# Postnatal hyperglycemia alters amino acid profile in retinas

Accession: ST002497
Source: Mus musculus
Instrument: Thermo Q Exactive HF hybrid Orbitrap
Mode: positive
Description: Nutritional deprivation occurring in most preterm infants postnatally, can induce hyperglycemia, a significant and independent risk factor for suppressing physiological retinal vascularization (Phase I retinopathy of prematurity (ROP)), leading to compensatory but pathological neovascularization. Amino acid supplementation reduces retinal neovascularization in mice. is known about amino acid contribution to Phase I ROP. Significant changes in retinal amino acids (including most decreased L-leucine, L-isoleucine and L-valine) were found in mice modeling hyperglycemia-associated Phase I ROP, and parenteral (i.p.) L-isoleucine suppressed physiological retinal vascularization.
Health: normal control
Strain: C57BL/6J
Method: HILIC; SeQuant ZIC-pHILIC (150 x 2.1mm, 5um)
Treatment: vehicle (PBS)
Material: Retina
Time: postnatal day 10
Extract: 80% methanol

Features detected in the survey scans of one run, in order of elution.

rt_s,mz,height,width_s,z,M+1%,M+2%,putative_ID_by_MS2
541,116.0932,9.1e5,5,-,-,-,
541,118.0628,6.5e5,15,-,-,-,
541,285.0958,6.0e5,18,-,-,-,
545,116.0478,2.0e6,4,-,-,-,
547,116.0930,3.5e6,9,-,-,-,
548,70.0658,1.0e7,7,-,-,-,
548,116.0931,3.6e6,7,1,8,-,
548,399.1620,1.5e6,13,1,16,-,
548,133.0608,5.4e5,15,-,-,-,
550,116.0486,2.8e6,9,-,-,-,
550,137.0456,1.4e6,6,-,-,-,
550,204.1227,9.1e5,6,-,-,-,C9H18NO4+
550,327.1580,5.7e5,24,1,13,-,
551,116.0478,4.0e6,8,1,6,-,
551,122.1087,7.2e5,17,-,-,-,
551,122.0596,6.4e5,14,-,-,-,
553,203.1387,4.6e5,15,-,-,-,
554,116.0707,4.0e8,19,1,6,-,
554,70.0658,1.2e7,12,1,4,-,
554,157.0970,8.2e5,21,1,7,-,
555,122.0845,6.8e7,18,1,0,-,
555,121.0813,2.3e6,18,-,-,-,
555,75.0762,1.6e6,18,-,-,-,
555,231.1336,1.3e6,14,1,8,-,C10H19N2O4+
555,117.0679,1.2e6,19,1,8,-,
555,160.0966,1.1e6,17,-,-,-,
555,116.0025,5.5e5,6,-,-,-,
555,138.0525,4.7e5,12,-,-,-,
557,116.0487,3.3e6,8,1,7,-,
558,116.0935,3.9e6,8,1,5,-,
559,241.1543,4.5e6,17,1,11,1,
559,116.0483,3.4e6,13,-,-,-,
559,258.1080,5.3e5,22,1,11,-,
562,189.1231,1.1e6,15,1,11,-,
563,116.0926,1.2e6,7,-,-,-,
563,182.0361,7.5e5,12,-,-,-,
565,231.1700,1.1e6,15,1,11,-,
567,170.0922,1.1e7,14,1,6,-,
568,182.0810,9.6e7,16,1,10,-,
568,165.0544,1.1e7,13,1,8,-,
568,136.0756,1.1e7,15,1,6,-,C8H10NO+
568,123.0442,3.5e6,15,1,5,-,
568,119.0493,1.7e6,13,1,5,-,
568,147.0439,1.4e6,13,1,6,-,
568,204.0628,1.2e6,16,1,9,-,C9H11NNaO3+
568,91.0548,1.1e6,13,1,6,-,
568,95.0497,6.0e5,13,1,4,-,
568,191.1048,5.8e5,13,-,-,-,
568,118.0653,4.6e5,13,1,10,-,
570,192.1081,1.2e7,15,-,-,-,
570,198.0887,1.3e6,12,1,6,-,
570,174.0847,8.4e5,15,-,-,-,
570,145.0995,8.3e5,11,-,-,-,
571,162.0742,1.0e6,6,-,-,-,
571,162.1491,8.8e5,6,-,-,-,
571,182.1244,7.2e5,12,1,11,-,
573,229.1544,3.2e6,13,1,9,-,C11H21N2O3+
573,234.0767,1.7e6,25,-,-,-,
573,226.0447,1.1e6,21,1,10,-,
573,182.0364,7.3e5,10,1,10,-,
573,182.1266,4.2e5,13,-,-,-,
574,146.0811,7.1e6,13,1,4,1,C6H12NO3+
574,173.0920,2.8e6,11,1,5,-,
575,134.0812,9.0e5,15,-,-,-,
578,282.1192,3.8e6,25,-,-,-,
578,161.9991,4.6e5,8,-,-,-,
579,162.1862,5.9e5,15,-,-,-,
582,233.0628,5.7e5,18,-,-,-,
583,162.1121,7.8e8,15,1,8,1,C7H16NO3+
583,102.0918,1.3e6,14,1,4,-,
583,103.0394,8.9e5,14,-,-,-,
583,371.1129,4.2e5,15,1,16,-,
585,163.1098,2.2e6,15,1,10,18,
585,160.1695,5.5e5,11,-,-,-,
586,160.1333,5.7e7,15,1,6,-,
588,146.1175,4.3e7,15,1,7,-,
588,162.0754,6.4e6,8,1,9,-,
589,247.0573,8.0e5,11,1,8,-,
589,160.1705,4.5e5,8,-,-,-,
590,162.1501,4.0e6,8,1,10,-,
594,162.0759,1.3e6,7,-,-,-,
596,385.1283,8.3e6,13,1,13,3,
596,146.9803,8.0e5,31,-,-,-,
596,262.1282,5.0e5,11,1,12,-,
597,166.0531,1.4e6,12,1,4,4,
597,175.1076,6.4e5,12,1,6,-,
598,74.0971,8.3e5,67,-,-,-,
598,203.0524,7.2e5,16,1,6,-,
598,172.0669,5.9e5,11,-,-,-,
598,322.1064,5.8e5,11,1,12,4,
603,219.0973,4.6e5,14,-,-,-,
607,406.1318,5.4e5,20,1,13,-,
610,137.0458,4.4e5,33,1,4,-,
613,212.0948,7.6e6,47,1,7,4,C7H18NO4S+
613,118.0865,2.9e6,14,1,4,-,
613,274.0918,8.1e5,10,1,9,-,
613,384.1499,4.9e5,12,1,12,-,
614,132.0656,9.7e5,13,1,3,-,
615,159.0513,4.8e5,11,1,2,-,
617,310.1129,6.8e5,14,1,10,6,
